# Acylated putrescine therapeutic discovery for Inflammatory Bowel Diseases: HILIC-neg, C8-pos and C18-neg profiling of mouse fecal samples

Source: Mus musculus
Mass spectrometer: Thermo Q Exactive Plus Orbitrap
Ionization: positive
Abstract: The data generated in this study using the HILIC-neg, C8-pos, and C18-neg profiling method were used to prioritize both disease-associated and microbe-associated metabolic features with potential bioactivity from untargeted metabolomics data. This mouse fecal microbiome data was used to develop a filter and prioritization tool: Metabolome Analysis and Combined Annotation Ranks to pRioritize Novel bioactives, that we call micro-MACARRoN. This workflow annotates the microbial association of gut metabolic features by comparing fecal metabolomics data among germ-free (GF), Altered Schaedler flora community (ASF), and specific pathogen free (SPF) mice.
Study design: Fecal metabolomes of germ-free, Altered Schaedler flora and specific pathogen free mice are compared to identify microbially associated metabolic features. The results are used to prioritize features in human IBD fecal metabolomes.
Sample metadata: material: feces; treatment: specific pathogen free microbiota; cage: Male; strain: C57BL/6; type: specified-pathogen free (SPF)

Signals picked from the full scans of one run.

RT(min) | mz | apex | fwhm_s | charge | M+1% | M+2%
0.52 | 236.071 | 7.4e6 | 14 | - | - | -
0.57 | 268.176 | 5.6e6 | 3 | 1 | 13 | -
0.58 | 265.111 | 3.5e6 | 2 | 1 | 12 | 5
0.58 | 346.090 | 2.6e6 | 2 | - | - | -
0.59 | 453.100 | 2.0e6 | 2 | 1 | 17 | 6
0.59 | 222.020 | 7.2e6 | 2 | 1 | 5 | 7
0.59 | 330.116 | 2.9e6 | 4 | 1 | 14 | -
0.59 | 356.218 | 2.5e6 | 6 | 1 | 17 | -
0.60 | 280.092 | 2.5e6 | 2 | 1 | 8 | -
0.60 | 258.110 | 2.1e6 | 6 | 1 | 8 | 89
0.60 | 321.058 | 1.9e6 | 5 | 1 | 10 | 7
0.60 | 437.127 | 1.8e6 | 6 | 1 | 20 | -
0.60 | 305.084 | 2.2e6 | 5 | 1 | 12 | -
0.61 | 243.134 | 3.4e6 | 5 | 1 | 15 | -
0.61 | 260.053 | 2.2e6 | 4 | 1 | 9 | 8
0.61 | 227.139 | 7.1e6 | 5 | 1 | 11 | -
0.61 | 264.144 | 2.3e6 | 5 | 1 | 12 | -
0.62 | 244.079 | 4.0e6 | 5 | 1 | 11 | -
0.62 | 311.121 | 3.4e6 | 5 | 1 | 14 | -
0.62 | 261.095 | 1.8e6 | 5 | 1 | 10 | 10
0.62 | 308.197 | 3.7e6 | 7 | - | - | -
0.62 | 434.189 | 1.7e6 | 4 | 1 | 22 | 12
0.64 | 271.122 | 3.1e6 | 4 | 1 | 13 | 4
0.68 | 455.158 | 1.9e6 | 5 | 1 | 28 | -
0.69 | 372.169 | 2.2e6 | 4 | 1 | 21 | -
0.69 | 324.192 | 1.8e6 | 4 | 1 | 14 | -
0.70 | 613.283 | 1.4e7 | 3 | 1 | 30 | 9
0.70 | 417.203 | 1.2e7 | 4 | 1 | 25 | 4
0.70 | 229.155 | 4.8e6 | 3 | 1 | 13 | -
0.70 | 611.268 | 1.7e6 | 3 | 1 | 29 | -
0.70 | 401.208 | 9.7e6 | 5 | 1 | 27 | 3
0.70 | 430.211 | 3.0e6 | 4 | 1 | 26 | -
0.70 | 593.335 | 2.7e6 | 3 | 1 | 35 | -
0.71 | 549.292 | 1.6e6 | 3 | 1 | 42 | -
0.75 | 439.184 | 5.7e6 | 6 | 1 | 25 | -
0.75 | 423.189 | 2.8e6 | 6 | - | - | -
0.75 | 323.207 | 2.0e6 | 3 | 1 | 15 | -
2.55 | 423.189 | 3.6e6 | 6 | 1 | 24 | 4
2.55 | 401.207 | 2.2e6 | 6 | 1 | 25 | 4
2.83 | 430.211 | 1.7e6 | 7 | 1 | 20 | 4
2.87 | 236.072 | 9.8e6 | 159 | 1 | 11 | -
3.11 | 541.267 | 2.4e6 | 4 | 1 | 31 | 6
3.12 | 505.280 | 1.9e6 | 5 | 1 | 24 | 4
3.23 | 323.207 | 6.1e6 | 6 | 1 | 15 | -
3.23 | 340.233 | 2.6e6 | 6 | 1 | 17 | -
3.24 | 593.334 | 2.1e6 | 3 | 1 | 37 | 9
3.26 | 611.267 | 2.5e6 | 3 | 1 | 29 | -
3.42 | 541.266 | 1.7e6 | 3 | 1 | 28 | 11
3.42 | 607.274 | 1.6e6 | 5 | 1 | 33 | -
3.43 | 585.292 | 4.6e6 | 5 | 1 | 38 | 6
3.43 | 533.326 | 3.0e6 | 6 | 1 | 32 | -
3.43 | 603.303 | 1.7e6 | 3 | 1 | 33 | 8
3.43 | 613.283 | 4.4e7 | 3 | 1 | 31 | 9
3.43 | 498.289 | 2.5e6 | 3 | 1 | 30 | -
3.43 | 618.238 | 2.3e6 | 3 | 1 | 29 | 9
3.43 | 480.278 | 1.9e6 | 5 | 1 | 28 | -
3.44 | 398.275 | 1.9e7 | 4 | 1 | 20 | 3
3.44 | 403.231 | 2.2e6 | 4 | 1 | 21 | -
3.45 | 381.248 | 5.7e6 | 4 | 1 | 18 | 3
3.45 | 489.307 | 6.9e6 | 3 | 1 | 29 | 6
3.46 | 511.289 | 2.8e6 | 3 | 1 | 29 | -
3.48 | 442.302 | 2.1e6 | 4 | 1 | 22 | 4
3.50 | 266.173 | 4.2e6 | 6 | 1 | 14 | -
3.50 | 226.180 | 1.0e7 | 8 | 1 | 14 | 2
3.50 | 486.328 | 2.0e6 | 3 | 1 | 24 | 4
3.53 | 282.204 | 9.9e6 | 6 | - | - | -
3.58 | 402.285 | 3.8e6 | 3 | 1 | 21 | 4
3.59 | 236.072 | 7.3e6 | 19 | 1 | 11 | 5
3.59 | 545.333 | 1.9e6 | 3 | 1 | 35 | -
3.60 | 456.317 | 2.8e7 | 4 | 1 | 24 | 5
3.60 | 439.290 | 1.7e6 | 4 | 1 | 23 | 5
3.61 | 266.173 | 8.9e6 | 3 | 1 | 14 | 1
3.62 | 226.180 | 2.1e7 | 3 | 1 | 14 | 1
3.62 | 244.191 | 5.5e6 | 3 | 1 | 14 | -
3.62 | 500.343 | 2.6e6 | 3 | 1 | 25 | 5
3.62 | 597.288 | 2.8e6 | 3 | 1 | 32 | 8
3.64 | 282.204 | 1.4e7 | 3 | 1 | 16 | 1
3.64 | 228.196 | 2.5e7 | 3 | 1 | 14 | 1
3.64 | 544.369 | 1.6e6 | 3 | 1 | 30 | -
3.65 | 250.178 | 2.9e6 | 3 | 1 | 14 | -
3.65 | 490.291 | 5.9e6 | 3 | 1 | 28 | 5
3.65 | 276.196 | 5.6e6 | 3 | 1 | 18 | 2
3.65 | 316.188 | 2.1e6 | 3 | 1 | 21 | -
3.66 | 512.273 | 2.3e6 | 3 | 1 | 29 | 5
3.67 | 466.316 | 1.7e6 | 3 | - | - | -
3.69 | 327.008 | 6.8e6 | 6 | 1 | 10 | 97
3.69 | 331.002 | 2.2e6 | 3 | 1 | 12 | 12
3.72 | 514.359 | 2.6e7 | 4 | 1 | 26 | 5
3.73 | 361.285 | 4.7e6 | 3 | 1 | 24 | 3
3.73 | 258.206 | 5.0e6 | 4 | 1 | 15 | -
3.73 | 379.295 | 8.7e6 | 3 | 1 | 23 | 2
3.73 | 558.385 | 2.0e6 | 3 | 1 | 30 | 8
3.75 | 591.318 | 3.4e6 | 4 | 1 | 37 | -
3.75 | 615.315 | 2.5e6 | 4 | 1 | 42 | -
3.75 | 394.226 | 2.1e6 | 3 | 1 | 19 | 5
3.75 | 319.190 | 1.8e6 | 3 | 1 | 23 | -
3.75 | 488.275 | 3.4e6 | 7 | 1 | 33 | -
3.76 | 593.333 | 8.8e6 | 4 | 1 | 37 | -
3.76 | 595.349 | 1.0e7 | 4 | 1 | 38 | 7
3.76 | 617.331 | 4.7e6 | 4 | - | - | -
3.78 | 424.306 | 4.2e6 | 6 | 1 | 27 | -
3.78 | 618.334 | 1.7e6 | 4 | - | - | -
3.79 | 296.219 | 3.5e6 | 4 | 1 | 19 | -
3.79 | 242.211 | 2.5e6 | 4 | 1 | 14 | -
3.80 | 408.311 | 1.1e7 | 3 | 1 | 25 | 3
3.80 | 506.278 | 9.4e6 | 3 | 1 | 25 | 3
3.81 | 258.206 | 5.6e6 | 3 | 1 | 15 | -
3.81 | 274.274 | 9.7e6 | 2 | 1 | 16 | 2
3.82 | 407.279 | 3.0e6 | 5 | - | - | -
3.82 | 342.264 | 2.0e6 | 3 | 1 | 34 | -
3.82 | 572.400 | 2.0e7 | 3 | 1 | 30 | 7
3.82 | 289.180 | 2.2e6 | 3 | 1 | 19 | -
3.83 | 389.268 | 2.3e6 | 6 | 1 | 25 | -
3.83 | 616.427 | 1.8e6 | 3 | 1 | 31 | -
3.83 | 373.274 | 6.5e7 | 3 | 1 | 26 | 4
3.83 | 355.263 | 2.9e7 | 3 | 1 | 26 | 3
3.83 | 817.582 | 6.7e6 | 2 | 1 | 54 | 18
3.83 | 567.318 | 2.5e6 | 3 | 1 | 35 | 8
3.83 | 337.252 | 1.9e6 | 3 | 1 | 26 | -
3.83 | 409.295 | 1.8e6 | 3 | 1 | 23 | -
3.85 | 426.321 | 9.0e7 | 4 | 1 | 27 | 4
3.85 | 839.564 | 1.9e7 | 3 | 1 | 51 | 17
3.85 | 431.277 | 1.9e7 | 6 | 1 | 27 | 4
3.85 | 381.311 | 2.3e6 | 4 | 1 | 25 | -
3.85 | 391.284 | 2.9e7 | 4 | 1 | 28 | 4
3.85 | 221.117 | 3.4e6 | 4 | 1 | 12 | -
3.85 | 277.180 | 2.1e6 | 4 | 1 | 21 | -
3.85 | 300.290 | 2.0e6 | 7 | 1 | 22 | -
3.85 | 276.196 | 1.8e6 | 4 | - | - | -
3.85 | 644.359 | 1.6e6 | 9 | 1 | 43 | 12
3.86 | 386.290 | 4.9e6 | 3 | 1 | 24 | 4
3.86 | 494.348 | 2.8e6 | 3 | 1 | 36 | 5
3.87 | 288.290 | 3.9e7 | 6 | 1 | 18 | 2
3.87 | 228.196 | 1.9e7 | 3 | 1 | 14 | 1
3.87 | 242.211 | 2.8e6 | 4 | 1 | 16 | -
3.88 | 296.220 | 4.5e6 | 4 | 1 | 19 | -
3.88 | 256.227 | 1.6e6 | 8 | 1 | 19 | -
3.89 | 230.248 | 4.9e6 | 6 | 1 | 14 | -
3.89 | 337.235 | 3.7e6 | 4 | 1 | 19 | -
3.89 | 297.242 | 2.5e6 | 5 | 1 | 20 | -
3.89 | 279.232 | 2.8e6 | 6 | 1 | 21 | -
3.91 | 244.263 | 2.8e6 | 8 | 1 | 17 | -
3.91 | 630.443 | 1.3e7 | 4 | 1 | 35 | 8
3.91 | 294.206 | 3.7e6 | 3 | 1 | 18 | -
3.92 | 456.332 | 3.8e6 | 3 | 1 | 29 | 5
3.93 | 304.285 | 7.6e6 | 6 | 1 | 18 | 2
3.93 | 546.310 | 1.7e6 | 3 | 1 | 30 | -
3.94 | 343.296 | 3.6e6 | 6 | - | - | -
3.94 | 304.299 | 2.7e6 | 3 | 1 | 21 | -
3.95 | 382.295 | 4.7e6 | 3 | 1 | 23 | 3
3.95 | 432.885 | 2.2e6 | 4 | - | - | -
3.96 | 430.888 | 2.9e6 | 4 | - | - | -
3.96 | 442.353 | 4.7e6 | 3 | 1 | 28 | 4
3.98 | 375.290 | 2.6e6 | 9 | 1 | 25 | 4
3.99 | 410.326 | 5.7e6 | 5 | 1 | 27 | -
4.00 | 688.484 | 9.5e6 | 4 | 1 | 38 | 9
4.00 | 415.282 | 2.6e6 | 6 | 1 | 27 | 4
4.00 | 335.219 | 2.6e6 | 6 | 1 | 20 | -
4.02 | 357.279 | 1.2e7 | 8 | 1 | 26 | 4
4.02 | 277.180 | 2.3e6 | 4 | 1 | 18 | -
4.02 | 299.162 | 2.6e6 | 4 | 1 | 18 | -
4.03 | 302.305 | 1.9e7 | 6 | 1 | 20 | 2
4.04 | 370.295 | 1.6e6 | 4 | 1 | 24 | -
4.05 | 391.246 | 1.6e6 | 5 | 1 | 22 | -
4.05 | 351.253 | 2.3e6 | 5 | 1 | 21 | -
4.06 | 279.159 | 1.3e7 | 5 | 1 | 19 | 1
4.06 | 301.141 | 2.4e6 | 5 | 1 | 17 | -
4.06 | 284.222 | 2.5e6 | 6 | 1 | 18 | -
4.07 | 453.369 | 1.9e6 | 3 | 1 | 28 | -
4.07 | 328.321 | 4.3e6 | 7 | - | - | -
4.07 | 355.263 | 3.1e6 | 3 | 1 | 31 | -
4.08 | 426.321 | 2.7e7 | 3 | 1 | 27 | 4
4.08 | 431.277 | 3.2e6 | 3 | 1 | 26 | 4
4.08 | 249.185 | 1.6e6 | 5 | 1 | 19 | -
4.09 | 316.321 | 1.5e7 | 9 | 1 | 20 | 2
4.09 | 746.526 | 4.6e6 | 5 | 1 | 39 | 12
4.09 | 293.211 | 1.8e6 | 5 | 1 | 20 | -
4.10 | 393.261 | 1.9e6 | 6 | 1 | 24 | -
4.12 | 258.279 | 2.0e7 | 4 | 1 | 18 | 1
4.15 | 267.172 | 2.1e6 | 5 | 1 | 14 | -
4.18 | 332.331 | 2.1e6 | 3 | 1 | 26 | -
4.18 | 408.310 | 2.3e6 | 7 | 1 | 27 | -
4.20 | 399.251 | 4.1e6 | 6 | 1 | 21 | 3
4.20 | 332.316 | 2.8e6 | 6 | 1 | 21 | -
4.21 | 411.301 | 2.8e6 | 5 | 2 | 43 | -
4.21 | 804.568 | 1.7e6 | 5 | 1 | 44 | 15
4.22 | 295.227 | 1.1e7 | 4 | 1 | 20 | 2
4.22 | 277.216 | 6.3e6 | 6 | 1 | 20 | 2
4.22 | 317.209 | 2.8e6 | 5 | 1 | 20 | 2
4.22 | 318.300 | 2.2e6 | 3 | 1 | 21 | -
4.23 | 297.204 | 6.2e6 | 3 | 1 | 16 | 2
4.23 | 257.211 | 1.8e6 | 3 | 1 | 16 | 9
4.24 | 354.337 | 2.2e6 | 10 | 1 | 24 | -
4.26 | 300.290 | 3.2e6 | 3 | 1 | 19 | -
4.26 | 322.272 | 2.3e6 | 4 | 1 | 20 | -
4.26 | 282.279 | 1.7e6 | 3 | 1 | 19 | -
4.27 | 330.210 | 2.8e6 | 6 | 1 | 17 | 4
4.30 | 304.248 | 1.6e6 | 5 | 1 | 17 | -
4.31 | 355.284 | 1.9e6 | 7 | 1 | 25 | -
4.31 | 279.232 | 9.1e6 | 6 | 1 | 20 | 2
4.33 | 395.277 | 5.2e6 | 6 | 1 | 23 | 3
4.33 | 330.336 | 6.3e7 | 7 | 1 | 22 | 2
4.33 | 255.232 | 3.1e6 | 4 | 1 | 17 | -
4.33 | 528.374 | 1.7e6 | 4 | 2 | 50 | -
4.33 | 484.348 | 1.6e6 | 5 | 2 | 54 | -
4.34 | 440.322 | 3.0e6 | 6 | 2 | 52 | -
4.34 | 506.361 | 1.8e6 | 5 | 2 | 47 | -
4.34 | 237.221 | 1.6e6 | 4 | 1 | 18 | -
4.38 | 324.288 | 1.7e6 | 4 | 1 | 18 | -
4.38 | 302.305 | 3.5e6 | 3 | 1 | 20 | -
4.40 | 286.310 | 8.4e6 | 4 | 1 | 20 | 2
4.40 | 322.272 | 2.0e6 | 3 | 1 | 21 | -
4.41 | 300.290 | 2.7e6 | 3 | 1 | 18 | -
4.43 | 424.342 | 3.9e6 | 4 | 1 | 30 | 5
4.44 | 410.326 | 7.7e7 | 3 | 1 | 27 | 4
4.44 | 357.279 | 5.0e7 | 3 | 1 | 26 | 4
4.44 | 785.593 | 1.4e7 | 2 | 1 | 55 | 16
4.44 | 807.574 | 1.2e7 | 2 | 1 | 52 | 15
4.44 | 415.282 | 1.1e7 | 4 | 1 | 28 | 5
4.44 | 375.289 | 5.7e6 | 3 | 1 | 27 | 4
4.44 | 339.268 | 2.5e6 | 3 | 1 | 28 | 4
4.44 | 628.364 | 1.8e6 | 4 | 1 | 39 | -
4.45 | 297.242 | 5.9e6 | 3 | 1 | 22 | 2
4.45 | 279.232 | 8.7e6 | 4 | 1 | 18 | 2
4.46 | 319.224 | 3.4e6 | 5 | 1 | 18 | -
4.46 | 402.358 | 3.4e6 | 4 | 1 | 27 | 4
4.47 | 263.237 | 2.0e6 | 5 | 1 | 23 | -
4.47 | 281.247 | 7.0e6 | 5 | 1 | 20 | 2
4.47 | 321.240 | 4.4e6 | 5 | 1 | 20 | 2
4.47 | 372.347 | 2.0e6 | 10 | 1 | 25 | -
4.47 | 469.343 | 1.9e6 | 6 | 2 | 50 | -
4.47 | 535.382 | 1.6e6 | 5 | 2 | 59 | -
4.47 | 299.258 | 2.7e6 | 5 | 1 | 22 | -
4.48 | 356.352 | 1.3e7 | 8 | 1 | 25 | 3
4.50 | 634.453 | 2.0e6 | 9 | 1 | 37 | 11
4.50 | 591.430 | 1.6e6 | 8 | - | - | -
4.51 | 590.426 | 4.6e6 | 8 | - | - | -
4.52 | 546.400 | 1.1e7 | 8 | 1 | 30 | 6
4.52 | 326.269 | 2.2e6 | 6 | 1 | 21 | -
4.52 | 458.348 | 1.8e7 | 7 | 1 | 27 | 5
4.52 | 502.374 | 1.7e7 | 7 | 1 | 30 | 6
4.52 | 414.321 | 1.5e7 | 6 | 1 | 26 | 4
4.52 | 370.295 | 1.0e7 | 6 | 1 | 22 | 3
4.52 | 397.295 | 2.3e6 | 7 | 1 | 26 | -
4.53 | 344.225 | 1.9e6 | 6 | 1 | 23 | 7
4.54 | 313.274 | 1.9e6 | 8 | 1 | 22 | -
4.56 | 312.326 | 1.8e6 | 9 | 1 | 23 | -
4.59 | 236.072 | 1.0e7 | 11 | 1 | 11 | 5
4.63 | 564.403 | 1.6e6 | 6 | 2 | 63 | -
4.64 | 586.416 | 1.6e6 | 5 | 1 | 24 | -
4.67 | 375.250 | 2.2e7 | 4 | 1 | 22 | 3
4.67 | 467.313 | 6.2e6 | 6 | 1 | 32 | 5
4.67 | 335.258 | 1.8e6 | 3 | 1 | 22 | -
4.67 | 261.221 | 1.7e6 | 4 | 1 | 20 | -
4.67 | 303.253 | 4.0e7 | 4 | 1 | 19 | 2
4.67 | 353.268 | 1.6e7 | 3 | 1 | 22 | 3
4.67 | 320.279 | 5.9e6 | 4 | 1 | 19 | 2
4.67 | 538.317 | 2.5e6 | 7 | 1 | 37 | -
4.67 | 427.321 | 2.3e6 | 4 | 1 | 30 | 5
4.67 | 341.209 | 2.1e6 | 6 | 1 | 18 | -
4.67 | 334.295 | 1.8e6 | 4 | 1 | 18 | -
4.68 | 325.235 | 6.5e7 | 5 | 1 | 18 | 2
4.68 | 285.242 | 3.4e7 | 4 | 1 | 18 | 2
4.68 | 627.481 | 1.0e7 | 3 | 1 | 37 | 8
4.70 | 520.340 | 3.4e7 | 4 | 1 | 29 | 5
4.70 | 542.322 | 2.6e6 | 4 | 1 | 24 | 5
4.70 | 265.252 | 2.4e6 | 4 | 1 | 20 | -
4.71 | 283.263 | 7.8e6 | 5 | 1 | 21 | 2
4.71 | 323.256 | 2.3e6 | 4 | 1 | 22 | -
4.71 | 478.293 | 1.6e6 | 4 | 1 | 24 | -
4.76 | 502.316 | 5.9e7 | 3 | 1 | 31 | 6
4.76 | 485.290 | 3.3e7 | 4 | 1 | 32 | 6
4.76 | 507.271 | 5.3e6 | 4 | 1 | 32 | 7
4.76 | 528.312 | 2.1e6 | 3 | 1 | 33 | 7
4.76 | 337.201 | 1.9e6 | 3 | 1 | 20 | -
4.76 | 600.468 | 1.9e6 | 4 | 1 | 37 | 8
4.76 | 516.332 | 7.3e6 | 3 | 1 | 32 | 6
4.76 | 543.343 | 6.6e6 | 4 | 1 | 34 | 8
4.76 | 556.442 | 2.8e6 | 3 | 1 | 32 | 6
4.76 | 380.337 | 2.4e6 | 6 | 1 | 25 | -
4.76 | 468.389 | 4.8e6 | 7 | 1 | 28 | 5
4.76 | 424.363 | 4.4e6 | 7 | 1 | 23 | 3
4.76 | 512.416 | 3.7e6 | 6 | 1 | 31 | 4
4.79 | 358.368 | 1.1e7 | 4 | 1 | 24 | 3
4.83 | 236.071 | 1.0e7 | 12 | - | - | -
4.86 | 352.321 | 3.9e6 | 7 | 1 | 23 | 3
4.86 | 374.303 | 1.9e6 | 6 | 1 | 24 | 3
4.87 | 496.340 | 6.8e7 | 4 | 1 | 26 | 5
4.87 | 324.290 | 1.1e7 | 4 | 1 | 22 | 2
4.87 | 518.322 | 7.8e6 | 3 | 1 | 27 | 4
4.87 | 346.272 | 5.5e6 | 4 | 1 | 20 | -
4.88 | 454.293 | 2.4e6 | 4 | 1 | 25 | 4
4.94 | 339.250 | 2.6e6 | 5 | - | - | -
4.95 | 317.268 | 3.9e6 | 3 | 1 | 20 | 2
4.96 | 430.389 | 6.5e6 | 4 | 1 | 28 | 5
4.96 | 355.284 | 1.8e8 | 4 | 1 | 23 | 3
4.96 | 263.237 | 6.8e7 | 4 | 1 | 19 | 2
4.96 | 372.311 | 6.5e7 | 4 | 1 | 23 | 3
4.96 | 337.273 | 6.3e7 | 4 | 1 | 24 | 3
4.96 | 245.226 | 2.0e7 | 4 | 1 | 19 | 2
4.96 | 398.307 | 5.2e6 | 6 | 1 | 27 | 4
4.96 | 420.332 | 4.5e6 | 6 | - | - | -
4.96 | 336.326 | 3.2e6 | 7 | 1 | 25 | 5
4.96 | 299.258 | 2.5e6 | 4 | - | - | -
4.96 | 733.577 | 2.0e6 | 3 | - | - | -
4.96 | 281.247 | 2.0e6 | 4 | 1 | 24 | -
4.96 | 421.273 | 1.6e6 | 6 | 1 | 26 | -
4.97 | 377.266 | 1.7e8 | 6 | 1 | 23 | 3
4.97 | 386.326 | 9.8e6 | 5 | 1 | 24 | 4
4.97 | 734.574 | 8.5e6 | 3 | 1 | 46 | 12
4.97 | 739.529 | 7.0e6 | 4 | 1 | 47 | -
4.97 | 393.240 | 4.0e6 | 8 | - | - | -
4.97 | 731.543 | 2.0e6 | 4 | 1 | 43 | -
4.97 | 738.532 | 1.9e6 | 3 | - | - | -
4.98 | 412.322 | 3.0e6 | 6 | 1 | 24 | -
5.00 | 438.379 | 1.9e6 | 11 | 1 | 32 | -
5.05 | 522.356 | 3.1e7 | 4 | 1 | 28 | 5
5.05 | 544.337 | 2.8e6 | 4 | 1 | 30 | 5
5.06 | 296.258 | 8.7e6 | 3 | 1 | 20 | 2
5.06 | 301.214 | 2.7e6 | 2 | 1 | 22 | -
5.06 | 323.196 | 1.9e6 | 3 | 1 | 19 | -
5.07 | 256.263 | 4.5e7 | 5 | 1 | 18 | 2
5.08 | 278.245 | 5.0e6 | 5 | 1 | 19 | 2
5.10 | 236.072 | 7.3e6 | 9 | 1 | 11 | 5
5.10 | 455.334 | 3.1e6 | 5 | 1 | 27 | 4
5.14 | 471.345 | 3.8e6 | 4 | 1 | 29 | 6
5.14 | 532.337 | 4.4e6 | 4 | 1 | 28 | 5
5.15 | 510.356 | 5.3e7 | 5 | 1 | 28 | 5
5.15 | 566.349 | 3.2e6 | 4 | 1 | 32 | 6
5.18 | 388.323 | 3.9e6 | 4 | 1 | 28 | -
5.18 | 480.345 | 2.5e6 | 3 | 1 | 28 | -
5.18 | 727.600 | 2.1e6 | 3 | 1 | 47 | 11
5.19 | 374.307 | 8.6e6 | 4 | 1 | 26 | -
5.19 | 362.326 | 8.3e6 | 11 | - | - | -
5.19 | 373.311 | 2.3e6 | 3 | - | - | -
5.20 | 438.298 | 3.8e6 | 4 | - | - | -
5.21 | 713.511 | 6.2e6 | 6 | 1 | 35 | -
5.21 | 415.237 | 2.6e6 | 9 | - | - | -
5.22 | 353.266 | 3.6e8 | 7 | - | - | -
5.22 | 686.574 | 4.1e7 | 8 | 1 | 43 | 11
5.22 | 685.578 | 1.0e7 | 8 | - | - | -
5.22 | 690.532 | 6.8e6 | 5 | - | - | -
5.22 | 334.292 | 5.4e6 | 5 | - | - | -
5.22 | 348.328 | 3.5e6 | 2 | - | - | -
5.22 | 693.536 | 2.8e6 | 5 | - | - | -
5.22 | 654.332 | 2.5e6 | 5 | 1 | 40 | -
5.22 | 326.306 | 2.4e6 | 4 | 1 | 25 | -
5.22 | 762.504 | 1.7e6 | 3 | - | - | -
5.23 | 692.532 | 1.1e7 | 6 | - | - | -
5.23 | 680.535 | 6.6e6 | 3 | 2 | 81 | -
5.24 | 331.284 | 2.2e9 | 5 | - | - | -
5.24 | 314.277 | 2.6e8 | 5 | 1 | 10 | 1
5.24 | 349.314 | 1.2e8 | 5 | - | - | -
5.24 | 257.247 | 3.4e7 | 5 | 1 | 18 | -
5.24 | 515.396 | 1.1e7 | 3 | 2 | 68 | -
5.24 | 221.226 | 1.2e7 | 4 | 1 | 16 | -
5.25 | 271.263 | 1.0e7 | 5 | 1 | 20 | -
5.25 | 313.274 | 1.3e9 | 5 | - | - | -
5.25 | 348.311 | 5.8e8 | 5 | - | - | -
5.25 | 332.287 | 4.6e8 | 5 | 1 | 12 | -
5.25 | 683.543 | 1.4e8 | 6 | 1 | 42 | 11
5.25 | 239.237 | 8.8e7 | 5 | 1 | 16 | -
5.25 | 354.269 | 7.6e7 | 7 | 1 | 13 | 1
5.25 | 691.529 | 2.6e7 | 7 | - | - | -
5.25 | 350.317 | 1.5e7 | 5 | 1 | 14 | -
5.25 | 369.240 | 6.4e6 | 9 | 1 | 28 | -
5.25 | 353.289 | 2.6e6 | 3 | - | - | -
5.25 | 745.514 | 5.4e6 | 6 | 1 | 45 | -
5.27 | 759.529 | 1.8e6 | 7 | - | - | -
5.28 | 282.279 | 1.7e6 | 4 | - | - | -
5.30 | 363.329 | 1.7e6 | 5 | - | - | -
5.31 | 388.323 | 4.0e6 | 6 | 1 | 24 | -
5.32 | 584.473 | 2.0e6 | 3 | 1 | 36 | -
5.32 | 711.593 | 1.6e6 | 4 | - | - | -
5.32 | 712.590 | 7.4e6 | 3 | 1 | 50 | 10
5.33 | 357.300 | 1.0e8 | 5 | 1 | 22 | 3
5.33 | 265.252 | 1.5e7 | 5 | 1 | 20 | 2
5.33 | 374.326 | 1.2e7 | 5 | - | - | -
5.33 | 709.559 | 1.1e7 | 4 | 1 | 45 | 12
5.33 | 540.447 | 2.2e6 | 4 | 1 | 31 | -
5.33 | 628.499 | 1.8e6 | 4 | 1 | 39 | -
5.33 | 339.289 | 3.5e7 | 5 | 1 | 24 | 3
5.33 | 247.242 | 2.5e6 | 5 | - | - | -
5.33 | 388.341 | 2.1e6 | 3 | 1 | 29 | -
5.33 | 496.421 | 2.0e6 | 5 | - | - | -
5.33 | 283.263 | 1.7e6 | 5 | 1 | 22 | -
5.34 | 375.330 | 2.9e6 | 4 | - | - | -
5.34 | 452.394 | 1.8e6 | 5 | 1 | 26 | -
5.35 | 346.274 | 7.0e6 | 4 | 1 | 26 | -
5.35 | 716.549 | 2.4e6 | 6 | - | - | -
5.35 | 400.322 | 1.8e6 | 3 | 1 | 30 | -
5.35 | 743.561 | 2.3e6 | 3 | 1 | 46 | 13
5.36 | 717.545 | 9.3e6 | 4 | 1 | 44 | 12
5.36 | 379.282 | 4.3e7 | 6 | 1 | 24 | 3
5.36 | 464.313 | 2.0e6 | 4 | - | - | -
5.36 | 753.616 | 1.7e6 | 3 | - | - | -
5.37 | 322.274 | 6.0e6 | 4 | 1 | 24 | 3
5.37 | 405.278 | 2.2e6 | 3 | 1 | 22 | -
5.38 | 393.278 | 1.7e6 | 3 | 1 | 27 | -
5.38 | 943.715 | 2.3e6 | 3 | 1 | 57 | 20
